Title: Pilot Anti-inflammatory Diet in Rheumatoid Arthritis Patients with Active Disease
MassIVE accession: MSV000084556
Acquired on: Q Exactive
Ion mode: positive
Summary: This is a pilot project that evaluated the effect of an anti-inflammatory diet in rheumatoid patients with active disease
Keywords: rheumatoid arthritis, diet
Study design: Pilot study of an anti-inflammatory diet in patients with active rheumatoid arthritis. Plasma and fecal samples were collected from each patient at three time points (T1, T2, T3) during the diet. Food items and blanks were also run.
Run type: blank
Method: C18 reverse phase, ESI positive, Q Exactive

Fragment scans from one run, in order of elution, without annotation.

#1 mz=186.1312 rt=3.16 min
55.008 5
57.953 5
61.011 37
62.991 10
75.027 24
77.006 8
79.022 54
81.001 8
84.961 20
93.037 32
95.017 29
145.105 27
163.115 100

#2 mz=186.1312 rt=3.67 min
61.011 47
62.990 12
75.027 24
77.006 12
79.022 55
84.960 10
93.037 52
95.016 31
107.053 14
121.068 6
127.094 6
145.104 27
163.115 100
181.126 5

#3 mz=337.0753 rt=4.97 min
155.101 5
337.073 100

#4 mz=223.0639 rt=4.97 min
54.199 21
57.764 18
76.946 26
81.321 22
86.409 19
118.743 22
141.618 27
223.064 100

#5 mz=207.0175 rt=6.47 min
83.061 5
115.964 100
116.972 5
124.087 5
133.975 30
148.087 10
156.991 5
165.113 22
165.991 7
166.097 9
184.001 15

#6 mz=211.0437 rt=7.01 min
77.013 6
119.957 59
120.965 7
137.967 12
150.066 10
151.012 12
152.007 100
168.076 16
169.080 15
187.994 6

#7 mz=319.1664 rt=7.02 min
51.044 5
77.011 6
90.891 5
91.073 5
108.980 5
308.040 11
319.166 100

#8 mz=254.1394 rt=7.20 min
50.000 5
64.893 5
77.018 8
195.012 24
224.997 6
254.140 100

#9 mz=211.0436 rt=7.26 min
58.965 4
59.061 5
119.957 41
121.937 5
137.967 17
150.066 7
151.011 13
151.070 11
152.007 100
168.076 30
169.081 34
169.983 6
187.995 13
194.017 7

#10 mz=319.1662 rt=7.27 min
63.091 5
73.061 5
77.017 8
181.793 6
308.077 13
319.166 100

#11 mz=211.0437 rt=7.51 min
55.077 5
119.957 11
136.855 7
150.066 12
151.011 14
151.070 7
152.007 100
168.077 44
169.081 33

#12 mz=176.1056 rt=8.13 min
82.053 59
83.061 5
93.045 4
94.040 4
94.053 19
95.061 25
108.068 8
120.056 8
134.071 60
135.079 100
136.075 6
161.082 14
176.106 74

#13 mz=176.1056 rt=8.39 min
77.043 5
82.053 44
94.053 13
95.061 21
108.069 7
120.056 5
134.072 39
135.079 100
161.082 10
176.106 69

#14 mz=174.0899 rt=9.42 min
53.923 6
77.069 7
92.037 25
106.053 10
111.055 7
133.064 32
174.090 100

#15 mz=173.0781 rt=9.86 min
77.074 8
91.029 11
132.056 10
146.071 6
173.079 100

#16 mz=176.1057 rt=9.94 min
77.074 5
82.053 43
94.053 16
95.061 21
108.068 7
120.056 4
134.071 35
135.079 100
161.083 9
176.106 66

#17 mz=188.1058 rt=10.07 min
65.027 37
93.045 8
105.045 4
106.041 10
106.053 31
120.056 9
122.071 4
139.050 6
146.071 14
147.067 29
147.079 73
148.074 12
161.082 21
165.008 4
165.077 5
165.090 6
173.082 6
188.106 100

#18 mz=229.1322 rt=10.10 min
77.067 9
81.045 7
106.041 19
147.067 50
147.078 14
149.082 9
161.082 9
175.990 29
176.009 29
185.025 13
187.098 41
188.106 100
202.109 13
202.938 6
212.094 10

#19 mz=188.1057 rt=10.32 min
65.027 42
93.045 5
94.053 4
106.053 27
139.050 7
146.071 4
147.079 70
162.090 6
165.090 7
173.082 4
188.106 100
